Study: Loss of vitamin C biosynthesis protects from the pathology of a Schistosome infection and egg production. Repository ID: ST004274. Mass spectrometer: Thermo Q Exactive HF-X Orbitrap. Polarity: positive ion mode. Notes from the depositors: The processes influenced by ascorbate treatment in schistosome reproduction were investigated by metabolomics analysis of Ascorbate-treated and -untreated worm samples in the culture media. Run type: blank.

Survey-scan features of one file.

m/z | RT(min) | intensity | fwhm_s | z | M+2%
210.112 | 1.17 | 1.7e6 | 12 | - | -
358.185 | 1.17 | 1.7e6 | 11 | - | -
227.127 | 1.17 | 1.6e6 | 14 | - | -
83.049 | 1.19 | 4.3e6 | 11 | - | -
155.106 | 1.19 | 4.0e6 | 14 | - | -
193.122 | 1.19 | 3.5e6 | 10 | - | -
141.091 | 1.19 | 3.3e6 | 15 | - | -
183.101 | 1.19 | 2.5e6 | 11 | - | -
127.075 | 1.19 | 2.5e6 | 10 | - | -
200.128 | 1.19 | 2.4e6 | 8 | - | -
106.065 | 1.19 | 2.4e6 | 14 | - | -
83.085 | 1.19 | 2.3e6 | 12 | - | -
207.137 | 1.19 | 2.1e6 | 9 | - | -
149.096 | 1.19 | 2.1e6 | 12 | - | -
87.044 | 1.19 | 1.6e6 | 11 | - | -
123.080 | 1.21 | 2.2e7 | 12 | 1 | -
316.222 | 1.21 | 8.5e6 | 11 | - | -
113.059 | 1.21 | 4.4e6 | 14 | - | -
332.206 | 1.21 | 4.4e6 | 11 | - | -
109.064 | 1.21 | 3.7e6 | 14 | - | -
202.107 | 1.21 | 3.6e6 | 8 | - | -
153.091 | 1.21 | 3.5e6 | 14 | - | -
169.085 | 1.21 | 3.5e6 | 12 | - | -
216.159 | 1.21 | 2.8e6 | 12 | - | -
214.143 | 1.21 | 2.4e6 | 8 | - | -
253.179 | 1.21 | 2.3e6 | 10 | - | -
251.164 | 1.21 | 2.2e6 | 11 | - | -
115.039 | 1.21 | 2.2e6 | 11 | - | -
239.127 | 1.21 | 2.1e6 | 7 | - | -
179.106 | 1.21 | 2.1e6 | 11 | - | -
98.984 | 1.21 | 2.0e6 | 12 | - | -
696.436 | 1.21 | 1.8e6 | 7 | - | -
131.070 | 1.21 | 1.8e6 | 14 | - | -
443.272 | 1.21 | 1.7e6 | 10 | - | -
316.320 | 1.23 | 1.6e7 | 11 | 1 | -
184.169 | 1.23 | 1.0e7 | 11 | 1 | -
401.158 | 1.23 | 7.6e6 | 10 | 1 | -
692.405 | 1.23 | 7.3e6 | 8 | 1 | -
115.075 | 1.23 | 5.4e6 | 14 | - | -
228.195 | 1.23 | 5.2e6 | 11 | - | -
